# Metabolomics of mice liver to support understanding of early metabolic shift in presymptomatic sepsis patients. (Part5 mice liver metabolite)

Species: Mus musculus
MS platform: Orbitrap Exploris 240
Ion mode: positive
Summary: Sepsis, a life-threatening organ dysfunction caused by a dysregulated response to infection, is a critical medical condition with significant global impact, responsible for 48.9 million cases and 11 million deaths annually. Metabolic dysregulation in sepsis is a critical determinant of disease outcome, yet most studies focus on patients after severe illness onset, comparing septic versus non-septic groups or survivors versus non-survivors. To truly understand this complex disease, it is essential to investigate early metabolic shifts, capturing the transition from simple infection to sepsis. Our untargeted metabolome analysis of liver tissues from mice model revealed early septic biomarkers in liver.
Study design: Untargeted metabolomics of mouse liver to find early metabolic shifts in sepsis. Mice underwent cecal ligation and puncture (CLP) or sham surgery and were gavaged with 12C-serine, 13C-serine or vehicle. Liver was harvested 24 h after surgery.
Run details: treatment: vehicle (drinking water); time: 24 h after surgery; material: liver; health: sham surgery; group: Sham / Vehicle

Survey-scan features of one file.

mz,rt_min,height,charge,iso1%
300.217,5.89,4.3e5,-,-
215.139,5.89,3.7e5,-,-
451.733,5.89,3.2e5,-,-
626.914,5.89,3.2e5,-,-
556.345,5.89,3.0e5,-,-
508.255,5.89,2.4e5,3,67
524.738,5.89,2.0e5,-,-
692.373,5.89,1.9e5,-,-
444.222,5.90,7.4e5,2,44
333.192,5.90,5.1e5,1,25
364.719,5.90,5.0e5,2,40
589.260,5.90,2.9e5,2,77
359.229,5.90,2.3e5,-,-
353.180,5.90,1.9e5,-,-
565.334,5.90,1.8e5,-,-
86.096,5.91,1.7e6,-,-
347.193,5.91,1.2e6,1,15
369.174,5.91,1.2e6,1,14
314.716,5.91,9.8e5,-,-
281.099,5.91,9.2e5,1,11
253.128,5.91,5.9e5,-,-
331.198,5.91,4.7e5,-,-
269.160,5.91,3.4e5,-,-
501.754,5.91,3.2e5,2,52
516.212,5.91,2.3e5,-,-
318.202,5.91,1.7e5,-,-
308.197,5.92,1.6e6,1,15
437.251,5.92,7.6e5,1,19
482.245,5.92,4.0e5,2,49
462.933,5.92,2.9e5,-,-
509.954,5.92,2.6e5,3,81
350.171,5.92,2.5e5,-,-
607.854,5.92,2.4e5,-,-
437.200,5.92,1.8e5,-,-
370.214,5.93,5.3e5,-,-
487.782,5.93,4.4e5,2,51
481.743,5.93,3.6e5,-,-
276.180,5.93,3.5e5,-,-
242.666,5.93,3.5e5,-,-
159.102,5.93,3.4e5,-,-
693.897,5.93,2.6e5,-,-
258.170,5.93,2.1e5,-,-
548.968,5.93,1.8e5,-,-
344.211,5.94,1.4e6,2,39
645.876,5.94,1.3e6,2,68
253.152,5.94,8.7e5,-,-
313.122,5.94,7.6e5,1,17
430.920,5.94,5.2e5,3,72
278.117,5.94,5.2e5,-,-
386.213,5.94,4.6e5,-,-
327.181,5.94,4.3e5,-,-
393.225,5.94,2.6e5,-,-
300.099,5.94,2.6e5,-,-
497.233,5.94,2.5e5,-,-
597.291,5.94,2.3e5,3,80
405.733,5.96,9.2e5,2,39
310.174,5.96,6.9e5,-,-
199.144,5.96,6.6e5,-,-
250.093,5.96,6.4e5,-,-
450.209,5.96,6.3e5,2,45
554.330,5.96,4.3e5,2,58
344.228,5.96,3.5e5,-,-
755.077,5.96,3.4e5,3,93
483.158,5.96,2.5e5,-,-
581.026,5.96,2.2e5,-,-
698.374,5.96,2.2e5,3,87
581.310,5.96,1.7e5,-,-
524.822,5.97,1.9e6,2,55
540.179,5.97,6.3e5,-,-
361.198,5.97,5.2e5,-,-
831.421,5.97,4.7e5,1,38
666.362,5.97,3.1e5,-,-
425.251,5.97,3.1e5,-,-
397.237,5.97,2.9e5,-,-
572.313,5.97,2.5e5,-,-
444.293,5.97,2.3e5,-,-
853.403,5.97,2.0e5,1,54
735.056,5.97,1.8e5,3,114
485.934,5.98,4.7e5,-,-
283.126,5.98,4.0e5,-,-
671.054,5.98,3.7e5,3,117
401.287,5.98,3.5e5,-,-
485.599,5.98,2.8e5,-,-
473.572,5.98,2.6e5,3,63
165.112,5.98,2.0e5,-,-
709.855,5.98,1.8e5,-,-
661.304,5.98,1.7e5,-,-
603.829,5.99,1.4e6,2,68
643.360,5.99,1.2e6,2,68
343.531,5.99,7.4e5,3,44
429.242,5.99,7.3e5,3,79
722.053,5.99,6.7e5,3,111
416.756,5.99,6.7e5,-,-
501.303,5.99,6.1e5,-,-
542.042,5.99,5.9e5,-,-
352.187,5.99,5.3e5,-,-
541.792,5.99,5.1e5,2,104
508.590,5.99,5.1e5,-,-
254.094,5.99,4.2e5,-,-
523.285,5.99,4.1e5,-,-
658.340,5.99,2.8e5,3,96
790.878,5.99,2.5e5,-,-
726.864,5.99,2.5e5,2,91
215.139,5.99,2.2e5,-,-
485.245,5.99,2.1e5,-,-
689.363,5.99,1.9e5,-,-
251.106,6.00,1.3e6,-,-
362.538,6.00,9.4e5,3,54
256.175,6.00,8.6e5,-,-
409.172,6.00,7.1e5,-,-
462.238,6.00,6.0e5,-,-
133.086,6.00,5.6e5,-,-
255.132,6.00,5.0e5,-,-
269.096,6.00,4.4e5,-,-
576.020,6.00,3.2e5,3,92
441.225,6.00,3.1e5,3,86
442.303,6.00,2.4e5,-,-
543.303,6.00,2.1e5,2,55
177.112,6.00,1.8e5,-,-
490.281,6.01,1.1e6,-,-
267.134,6.01,1.1e6,-,-
508.237,6.01,1.1e6,-,-
359.543,6.01,8.7e5,3,49
317.179,6.01,7.3e5,3,53
364.755,6.01,6.2e5,2,45
229.118,6.01,4.2e5,-,-
269.111,6.01,4.1e5,-,-
560.313,6.01,3.8e5,-,-
201.123,6.01,3.6e5,-,-
359.229,6.01,3.3e5,-,-
219.134,6.01,3.1e5,-,-
685.615,6.01,3.0e5,2,51
685.365,6.01,2.4e5,2,74
274.213,6.01,2.1e5,-,-
302.207,6.02,1.6e6,1,16
213.160,6.02,4.4e5,-,-
602.360,6.02,4.3e5,2,76
324.190,6.02,3.6e5,-,-
351.243,6.02,3.0e5,3,54
526.361,6.02,2.5e5,2,95
304.187,6.02,2.3e5,-,-
221.095,6.03,9.3e5,-,-
373.245,6.03,8.3e5,-,-
397.232,6.03,7.3e5,2,57
845.509,6.03,7.0e5,1,41
450.218,6.03,6.2e5,2,47
648.689,6.03,5.4e5,3,101
293.117,6.03,4.2e5,-,-
243.077,6.03,3.6e5,-,-
553.801,6.03,3.2e5,2,62
461.208,6.03,2.4e5,-,-
445.240,6.03,1.8e5,-,-
472.633,6.05,1.7e6,3,82
491.640,6.05,1.3e6,3,78
296.158,6.05,1.1e6,-,-
736.957,6.05,7.5e5,2,61
708.446,6.05,6.5e5,2,76
650.368,6.05,5.6e5,2,74
433.914,6.05,4.9e5,-,-
104.053,6.05,4.5e5,-,-
313.186,6.05,3.4e5,-,-
368.703,6.05,2.6e5,-,-
363.170,6.05,1.9e5,-,-
257.093,6.06,1.0e6,-,-
456.767,6.06,7.8e5,2,46
292.133,6.06,5.4e5,-,-
502.785,6.06,5.0e5,2,76
218.084,6.06,4.3e5,-,-
275.100,6.06,4.1e5,-,-
132.102,6.06,4.0e5,-,-
480.271,6.06,4.0e5,-,-
570.349,6.06,3.7e5,-,-
421.218,6.06,3.5e5,-,-
608.803,6.06,2.8e5,-,-
592.835,6.06,2.8e5,-,-
189.106,6.06,2.5e5,-,-
641.362,6.06,2.4e5,-,-
529.298,6.06,2.3e5,3,97
538.215,6.06,2.2e5,-,-
683.810,6.06,2.1e5,2,85
596.774,6.06,2.0e5,-,-
493.766,6.06,1.8e5,-,-
606.877,6.07,1.5e6,2,76
469.277,6.07,1.1e6,-,-
453.258,6.07,7.9e5,2,64
404.920,6.07,5.5e5,-,-
687.712,6.07,3.6e5,3,94
621.027,6.07,3.3e5,-,-
372.190,6.07,3.0e5,2,50
260.160,6.07,3.0e5,-,-
535.801,6.07,2.6e5,2,52
616.692,6.07,2.6e5,3,61
492.247,6.07,2.5e5,-,-
423.001,6.08,1.4e6,2,47
302.219,6.08,1.0e6,-,-
302.111,6.08,9.5e5,-,-
643.372,6.08,6.1e5,2,71
478.625,6.08,5.5e5,3,93
429.252,6.08,5.4e5,3,66
486.612,6.08,5.3e5,-,-
